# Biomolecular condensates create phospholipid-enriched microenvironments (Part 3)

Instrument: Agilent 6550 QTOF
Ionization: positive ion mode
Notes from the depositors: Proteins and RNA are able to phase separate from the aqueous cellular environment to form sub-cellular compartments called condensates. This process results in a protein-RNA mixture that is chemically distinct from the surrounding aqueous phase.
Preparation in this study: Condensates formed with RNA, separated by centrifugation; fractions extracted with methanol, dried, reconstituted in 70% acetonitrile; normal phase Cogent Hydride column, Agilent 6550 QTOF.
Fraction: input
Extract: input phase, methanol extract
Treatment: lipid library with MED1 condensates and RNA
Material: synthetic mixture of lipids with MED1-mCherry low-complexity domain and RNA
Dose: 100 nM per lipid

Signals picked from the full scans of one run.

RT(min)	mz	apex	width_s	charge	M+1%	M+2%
8.99	365.134	5.7e3	18	-	-	-
8.99	61.039	5.6e3	24	-	-	-
9.01	219.099	4.1e4	46	-	-	-
9.01	364.099	2.3e4	8	-	-	-
9.01	383.254	1.9e4	106	-	-	-
9.01	379.250	1.4e4	17	-	-	-
9.01	249.185	1.3e4	51	-	-	-
9.01	327.253	1.3e4	49	-	-	-
9.01	430.246	1.1e4	10	-	-	-
9.01	256.263	1.1e4	47	-	-	-
9.01	273.179	9.7e3	17	-	-	-
9.01	281.174	9.2e3	41	-	-	-
9.01	709.017	8.6e3	15	-	-	-
9.01	254.222	8.1e3	36	-	-	-
9.01	473.265	7.1e3	30	-	-	-
9.01	249.148	6.5e3	17	-	-	-
9.01	295.262	6.1e3	22	-	-	-
9.01	374.363	5.8e3	8	-	-	-
9.01	369.335	5.5e3	26	-	-	-
9.01	154.122	5.1e3	12	-	-	-
9.01	114.091	4.7e3	5	-	-	-
9.02	253.044	2.0e4	8	-	-	-
9.02	195.137	1.5e4	72	-	-	-
9.02	267.195	1.5e4	65	-	-	-
9.02	334.173	1.4e4	39	-	-	-
9.02	191.105	1.3e4	45	-	-	-
9.02	123.082	1.2e4	42	-	-	-
9.02	247.226	8.4e3	39	-	-	-
9.02	270.172	8.0e3	41	-	-	-
9.02	350.057	6.8e3	16	-	-	-
9.02	301.142	6.7e3	29	-	-	-
9.02	333.316	6.6e3	15	-	-	-
9.02	339.228	5.9e3	16	-	-	-
9.02	248.092	5.5e3	7	-	-	-
9.02	194.080	5.4e3	6	-	-	-
9.02	247.171	5.1e3	20	-	-	-
9.04	154.086	3.8e4	44	-	-	-
9.04	402.235	2.4e4	11	1	30	-
9.04	157.061	2.3e4	11	-	-	-
9.04	309.205	1.9e4	74	-	-	-
9.04	178.107	1.5e4	12	-	-	-
9.04	271.192	1.3e4	38	-	-	-
9.04	407.190	8.7e3	6	-	-	-
9.04	100.112	7.5e3	36	-	-	-
9.04	459.270	7.5e3	21	-	-	-
9.04	214.184	6.2e3	26	-	-	-
9.04	370.334	5.7e3	10	-	-	-
9.04	358.299	5.5e3	17	-	-	-
9.04	300.214	5.2e3	20	-	-	-
9.04	288.219	5.0e3	5	-	-	-
9.04	383.351	4.8e3	7	-	-	-
9.06	265.180	1.4e4	67	-	-	-
9.06	169.089	1.1e4	43	-	-	-
9.06	707.019	7.0e3	8	-	-	-
9.06	329.259	6.7e3	18	-	-	-
9.06	344.209	6.7e3	11	-	-	-
9.06	166.091	6.4e3	20	-	-	-
9.06	360.275	5.3e3	11	-	-	-
9.06	284.265	5.0e3	12	-	-	-
9.07	227.163	2.1e4	96	-	-	-
9.07	257.176	1.4e4	47	-	-	-
9.07	703.022	1.3e4	12	1	49	86
9.07	264.240	9.2e3	18	-	-	-
9.07	355.232	7.6e3	16	-	-	-
9.07	199.100	7.4e3	9	-	-	-
9.07	289.144	6.9e3	12	-	-	-
9.07	347.332	6.4e3	15	-	-	-
9.07	241.146	6.3e3	15	-	-	-
9.07	287.189	6.2e3	15	-	-	-
9.07	157.132	5.5e3	14	-	-	-
9.07	247.205	5.3e3	19	-	-	-
9.09	234.186	7.3e3	31	-	-	-
9.09	281.210	6.8e3	29	-	-	-
9.09	201.117	6.2e3	17	-	-	-
9.11	341.198	1.4e4	59	-	-	-
9.11	641.109	1.1e4	14	-	-	-
9.11	199.135	1.0e4	44	-	-	-
9.11	204.110	9.6e3	8	-	-	-
9.11	256.192	8.5e3	40	-	-	-
9.11	372.078	7.8e3	30	-	-	-
9.11	139.122	6.6e3	20	-	-	-
9.11	179.108	6.5e3	30	-	-	-
9.11	284.187	5.7e3	18	-	-	-
9.11	214.145	5.5e3	22	-	-	-
9.11	314.197	5.3e3	23	-	-	-
9.11	266.137	5.2e3	8	-	-	-
9.12	346.332	1.3e4	12	-	-	-
9.12	368.254	1.0e4	46	-	-	-
9.12	141.066	8.9e3	42	-	-	-
9.12	329.274	7.6e3	7	-	-	-
9.12	285.135	6.7e3	29	-	-	-
9.12	356.318	6.2e3	14	-	-	-
9.12	346.259	6.0e3	12	-	-	-
9.12	304.205	4.9e3	9	-	-	-
9.14	139.087	3.2e4	17	-	-	-
9.14	353.012	3.1e4	12	-	-	-
9.14	674.463	2.8e4	62	1	46	-
9.14	701.022	1.6e4	12	1	43	-
9.14	1047.035	1.0e4	9	1	55	62
9.14	524.022	8.1e3	9	-	-	-
9.14	794.996	7.5e3	11	-	-	-
9.14	796.992	6.4e3	11	-	-	-
9.14	1045.038	6.4e3	8	-	-	-
9.14	179.143	5.6e3	6	-	-	-
9.14	934.640	5.4e3	16	-	-	-
9.16	238.151	4.1e4	13	-	-	-
9.16	255.123	3.4e4	64	-	-	-
9.16	399.107	2.5e4	32	1	21	-
9.16	165.055	2.0e4	75	-	-	-
9.16	323.185	1.8e4	78	-	-	-
9.16	253.179	1.1e4	43	-	-	-
9.16	258.242	8.4e3	11	-	-	-
9.16	264.196	8.3e3	15	-	-	-
9.16	706.453	7.4e3	20	-	-	-
9.16	227.129	7.1e3	7	-	-	-
9.16	275.123	6.9e3	25	-	-	-
9.16	328.288	6.5e3	23	-	-	-
9.16	643.106	5.5e3	12	-	-	-
9.16	270.213	5.0e3	16	-	-	-
9.16	323.296	4.7e3	16	-	-	-
9.17	125.071	2.5e4	18	-	-	-
9.17	220.170	2.0e4	107	-	-	-
9.17	267.124	1.8e4	68	-	-	-
9.17	252.171	1.5e4	7	-	-	-
9.17	296.201	8.1e3	30	-	-	-
9.17	102.127	7.9e3	17	-	-	-
9.17	257.128	7.6e3	11	-	-	-
9.17	575.551	7.0e3	10	-	-	-
9.17	523.024	6.5e3	6	-	-	-
9.17	233.115	6.1e3	20	-	-	-
9.17	274.198	5.8e3	19	-	-	-
9.17	298.277	5.8e3	26	-	-	-
9.17	309.239	5.3e3	14	-	-	-
9.17	169.123	5.2e3	12	-	-	-
9.17	318.228	5.0e3	10	-	-	-
9.19	111.054	2.0e4	46	-	-	-
9.19	371.001	1.9e4	15	-	-	-
9.19	161.096	1.8e4	88	-	-	-
9.19	239.164	1.8e4	76	-	-	-
9.19	276.194	1.5e4	7	-	-	-
9.19	251.129	1.5e4	33	-	-	-
9.19	207.066	1.3e4	51	-	-	-
9.19	559.520	1.1e4	11	-	-	-
9.19	286.239	8.9e3	28	-	-	-
9.19	109.101	8.9e3	40	-	-	-
9.19	267.229	8.6e3	36	-	-	-
9.19	573.536	8.6e3	10	-	-	-
9.19	215.166	7.3e3	30	-	-	-
9.19	344.212	6.8e3	6	-	-	-
9.19	280.255	5.9e3	5	-	-	-
9.19	230.141	5.9e3	23	-	-	-
9.19	256.233	5.6e3	23	-	-	-
9.21	302.197	3.9e4	133	-	-	-
9.21	222.148	1.5e4	50	-	-	-
9.21	262.180	1.5e4	17	-	-	-
9.21	719.010	1.3e4	12	-	-	-
9.21	269.174	1.1e4	44	-	-	-
9.21	145.097	1.0e4	40	-	-	-
9.21	199.104	9.0e3	10	-	-	-
9.21	302.232	8.9e3	8	-	-	-
9.21	372.996	8.6e3	13	-	-	-
9.21	280.162	8.2e3	40	-	-	-
9.21	218.138	7.2e3	27	-	-	-
9.21	201.112	7.0e3	8	-	-	-
9.21	474.270	6.7e3	21	-	-	-
9.21	384.258	6.4e3	30	-	-	-
9.21	561.535	6.3e3	7	-	-	-
9.21	191.143	5.6e3	17	-	-	-
9.21	207.100	5.4e3	26	-	-	-
9.21	115.048	4.9e3	8	-	-	-
9.22	318.301	3.3e4	10	-	-	-
9.22	150.076	2.9e4	22	-	-	-
9.22	547.520	2.4e4	10	-	-	-
9.22	72.044	2.1e4	26	-	-	-
9.22	309.171	1.9e4	80	-	-	-
9.22	86.060	1.9e4	28	-	-	-
9.22	369.242	1.3e4	74	-	-	-
9.22	721.007	1.2e4	12	-	-	-
9.22	249.073	1.1e4	14	-	-	-
9.22	242.178	7.6e3	22	-	-	-
9.22	316.254	6.3e3	17	-	-	-
9.22	186.111	5.1e3	10	-	-	-
9.22	151.083	5.0e3	7	-	-	-
9.22	394.258	4.7e3	6	-	-	-
9.24	319.299	1.1e4	14	-	-	-
9.24	262.105	1.1e4	11	-	-	-
9.24	102.091	8.4e3	33	-	-	-
9.26	545.505	2.1e4	10	-	-	-
9.26	348.187	1.4e4	39	-	-	-
9.26	261.144	1.2e4	7	-	-	-
9.26	332.110	1.2e4	6	-	-	-
9.26	143.117	1.0e4	26	-	-	-
9.26	119.087	7.0e3	26	-	-	-
9.27	111.091	1.3e4	44	-	-	-
9.27	226.189	1.3e4	13	-	-	-
9.29	146.081	3.2e4	9	-	-	-
9.29	106.050	2.6e4	6	-	-	-
9.29	531.489	2.3e4	10	-	-	-
9.29	446.261	1.9e4	6	-	-	-
9.32	291.266	3.1e4	112	-	-	-
9.34	517.473	3.1e4	10	-	-	-
9.37	503.457	2.5e4	9	-	-	-
9.40	655.125	3.8e4	10	-	-	-
9.40	660.119	2.8e4	4	-	-	-
9.44	345.069	3.7e4	22	-	-	-
9.49	365.167	2.8e4	10	-	-	-
9.52	386.094	3.0e4	30	-	-	-
9.60	326.378	2.9e4	7	-	-	-
9.64	270.315	2.5e4	6	-	-	-
9.65	237.221	2.5e4	45	-	-	-
9.69	312.326	2.9e4	11	-	-	-
9.70	323.135	3.3e4	47	-	-	-
9.70	342.337	2.3e4	6	-	-	-
9.70	219.138	2.1e4	33	-	-	-
9.72	209.118	2.4e4	43	-	-	-
9.74	238.116	2.2e4	37	-	-	-
9.75	284.295	3.1e4	11	-	-	-
9.77	423.431	3.8e4	10	-	-	-
9.77	208.119	2.2e4	8	-	-	-
9.80	141.066	2.0e4	8	-	-	-
9.84	246.109	3.6e4	11	-	-	-
9.84	370.091	3.5e4	11	-	-	-
9.85	159.076	4.1e4	14	-	-	-
9.85	186.088	3.2e4	11	-	-	-
9.85	247.093	3.0e4	13	-	-	-
9.85	296.206	1.8e4	11	-	-	-
9.85	122.096	1.3e4	7	-	-	-
9.88	244.206	3.0e4	14	-	-	-
9.88	256.263	1.7e4	5	-	-	-
9.93	637.134	2.5e4	7	-	-	-
9.93	374.342	2.4e4	10	-	-	-
9.93	345.067	1.9e4	11	-	-	-
9.93	305.296	1.7e4	5	-	-	-
9.97	368.425	2.7e4	9	-	-	-
9.97	254.175	1.9e4	8	-	-	-
9.98	302.197	2.7e4	44	-	-	-
10.00	228.232	2.5e4	10	-	-	-
10.02	169.097	2.3e4	8	-	-	-
10.03	312.190	2.8e4	47	-	-	-
10.03	386.093	1.8e4	17	-	-	-
10.05	120.065	2.2e4	5	-	-	-
10.07	262.180	3.6e4	12	-	-	-
10.07	185.056	3.5e4	9	-	-	-
10.07	214.180	3.3e4	12	-	-	-
10.08	346.311	2.6e4	11	-	-	-
10.08	137.096	2.4e4	8	-	-	-
10.08	122.081	2.1e4	18	-	-	-
10.08	219.099	1.9e4	9	-	-	-
10.10	368.254	2.5e4	29	-	-	-
10.10	291.130	2.5e4	7	-	-	-
10.10	222.116	2.3e4	37	-	-	-
10.10	138.091	2.2e4	36	-	-	-
10.10	260.166	1.5e4	10	-	-	-
10.12	383.254	3.7e4	24	-	-	-
10.12	226.181	2.7e4	8	-	-	-
10.13	369.241	2.9e4	23	-	-	-
10.13	242.284	2.5e4	10	-	-	-
10.13	371.048	2.2e4	6	-	-	-
10.15	482.308	2.2e4	8	-	-	-
10.15	257.933	2.1e4	13	-	-	-
10.17	365.167	3.8e4	34	-	-	-
10.18	282.207	3.3e4	8	-	-	-
10.18	309.254	1.8e4	5	-	-	-
10.20	124.086	3.0e4	37	-	-	-
10.21	211.180	1.4e4	4	-	-	-
10.25	212.119	2.0e4	5	-	-	-
10.25	309.215	1.8e4	5	-	-	-
10.27	143.082	4.0e4	22	-	-	-
10.27	187.071	2.5e4	26	-	-	-
10.28	170.092	3.5e4	16	-	-	-
10.28	141.066	2.8e4	15	-	-	-
10.28	249.074	2.4e4	6	-	-	-
10.28	233.114	2.3e4	21	-	-	-
10.30	167.154	1.7e4	6	-	-	-
10.31	316.079	3.8e4	16	-	-	-
10.31	921.221	3.2e4	5	-	-	-
10.31	317.068	2.5e4	5	-	-	-
10.40	183.076	1.8e4	6	-	-	-
10.43	153.138	2.1e4	5	-	-	-
10.43	60.043	1.7e4	5	-	-	-
10.45	185.165	3.4e4	7	-	-	-
10.45	257.173	3.0e4	6	-	-	-
10.45	125.107	3.0e4	5	-	-	-
10.45	504.321	2.7e4	5	-	-	-
10.46	365.167	3.1e4	8	-	-	-
10.46	222.149	2.7e4	6	-	-	-
10.46	383.255	2.5e4	5	-	-	-
10.46	187.144	2.4e4	5	-	-	-
10.46	385.091	2.3e4	7	-	-	-
10.46	323.135	1.9e4	6	-	-	-
10.46	222.115	1.9e4	5	-	-	-
10.48	139.123	3.6e4	7	-	-	-
10.48	368.255	1.8e4	5	-	-	-
10.51	937.201	2.1e4	4	-	-	-
10.51	237.221	1.9e4	8	-	-	-
10.53	312.190	1.9e4	9	-	-	-
10.55	140.002	2.6e4	5	-	-	-
10.56	371.075	3.9e4	30	-	-	-
10.61	239.211	3.8e4	7	-	-	-
10.86	371.076	2.8e4	11	-	-	-
10.96	217.082	2.2e4	4	-	-	-
10.99	548.347	2.8e4	11	-	-	-
10.99	201.087	2.3e4	63	-	-	-
10.99	295.201	1.6e4	11	-	-	-
11.03	143.082	2.6e4	184	-	-	-
11.06	240.207	2.3e4	10	-	-	-
11.06	211.181	2.2e4	10	-	-	-
11.07	182.154	3.4e4	11	-	-	-
11.18	279.206	1.9e4	20	-	-	-
11.19	176.139	2.4e4	34	-	-	-
11.21	202.083	1.3e4	4	-	-	-
11.22	473.265	1.8e4	152	-	-	-
11.26	178.105	2.9e4	10	-	-	-
11.37	191.103	4.0e4	10	-	-	-
11.41	412.281	2.4e4	144	-	-	-
11.42	233.114	1.6e4	156	-	-	-
11.46	336.236	1.1e4	22	-	-	-
11.49	158.154	2.7e4	38	-	-	-
11.61	276.217	1.5e4	15	-	-	-
11.61	208.046	1.3e4	8	-	-	-
11.65	310.123	1.0e4	13	-	-	-
11.69	159.076	1.0e4	10	-	-	-
11.74	215.150	3.1e4	14	-	-	-
11.77	370.163	2.2e4	10	-	-	-
11.79	279.206	1.6e4	177	-	-	-
11.90	461.359	1.5e4	149	-	-	-
11.92	367.094	3.4e4	139	-	-	-
11.92	176.103	9.3e3	7	-	-	-
12.05	247.140	1.1e4	7	-	-	-
12.05	235.138	1.0e4	6	-	-	-
12.05	353.156	7.7e3	5	-	-	-
12.07	131.081	2.8e4	33	-	-	-
12.07	159.076	2.2e4	15	-	-	-
12.07	60.044	1.6e4	151	-	-	-
12.09	102.054	2.7e4	17	-	-	-
12.09	247.167	2.1e4	39	-	-	-
12.09	379.183	1.5e4	102	-	-	-
12.10	287.174	1.5e4	10	-	-	-
12.10	209.153	8.7e3	13	-	-	-
12.12	343.111	1.8e4	157	-	-	-
12.17	186.088	2.5e4	17	-	-	-
12.20	146.117	1.1e4	7	-	-	-
12.23	183.149	3.5e4	13	-	-	-
12.28	336.236	1.1e4	79	-	-	-
12.28	915.227	1.0e4	30	-	-	-
12.30	241.216	9.5e3	28	-	-	-
12.32	353.235	1.3e4	135	-	-	-
12.40	213.159	2.1e4	12	-	-	-
12.40	209.154	9.6e3	22	-	-	-
12.43	702.439	3.1e4	19	2	76	-
12.45	291.266	1.2e4	111	-	-	-
12.48	371.253	1.6e4	165	-	-	-
12.50	309.206	9.7e3	10	-	-	-
12.53	185.140	1.7e4	19	-	-	-
12.56	901.238	8.6e3	12	-	-	-
12.61	724.954	1.5e4	17	-	-	-
12.61	420.332	1.1e4	96	-	-	-
12.66	724.452	2.5e4	18	-	-	-
12.68	370.243	4.0e4	174	-	-	-
12.68	269.139	9.7e3	10	-	-	-
12.75	463.215	4.1e4	13	-	-	-
12.76	449.199	2.7e4	14	-	-	-
12.78	381.248	1.2e4	8	-	-	-
12.81	170.118	1.4e4	9	-	-	-
12.81	269.200	9.0e3	5	-	-	-
12.86	746.465	1.6e4	17	2	79	-
12.89	138.091	1.4e4	101	-	-	-
12.99	190.090	1.2e4	33	-	-	-
13.01	384.257	3.0e4	178	-	-	-
13.01	203.105	2.5e4	341	-	-	-
13.01	241.216	1.0e4	10	-	-	-
13.03	336.236	1.1e4	17	-	-	-
13.03	768.478	1.0e4	10	-	-	-
13.14	209.190	1.1e4	84	-	-	-
13.24	263.236	1.2e4	146	-	-	-
13.28	199.108	1.3e4	10	-	-	-
13.31	304.212	2.0e4	10	-	-	-
13.32	257.164	1.4e4	15	-	-	-
13.36	241.169	1.2e4	6	-	-	-
13.44	209.153	1.1e4	52	-	-	-
13.46	259.178	1.7e4	10	-	-	-
13.52	269.138	1.2e4	12	-	-	-
13.61	161.096	1.3e4	108	-	-	-
13.64	60.044	1.2e4	6	-	-	-
13.66	257.164	1.4e4	6	-	-	-
13.71	330.099	1.9e4	157	-	-	-
13.85	263.236	1.3e4	40	-	-	-
13.85	177.088	1.2e4	31	-	-	-
13.85	190.091	1.2e4	50	-	-	-
13.95	399.071	3.3e4	32	-	-	-
13.99	449.147	3.3e4	31	-	-	-
13.99	252.240	1.2e4	34	-	-	-
14.00	209.190	1.1e4	32	-	-	-
14.00	623.136	1.0e4	23	-	-	-
14.02	922.010	1.0e4	25	-	-	-
14.02	269.247	8.6e3	11	-	-	-
14.04	331.047	1.2e4	32	-	-	-
14.07	463.292	9.7e3	18	-	-	-
14.07	398.074	8.8e3	11	-	-	-
14.09	555.318	1.6e4	29	-	-	-
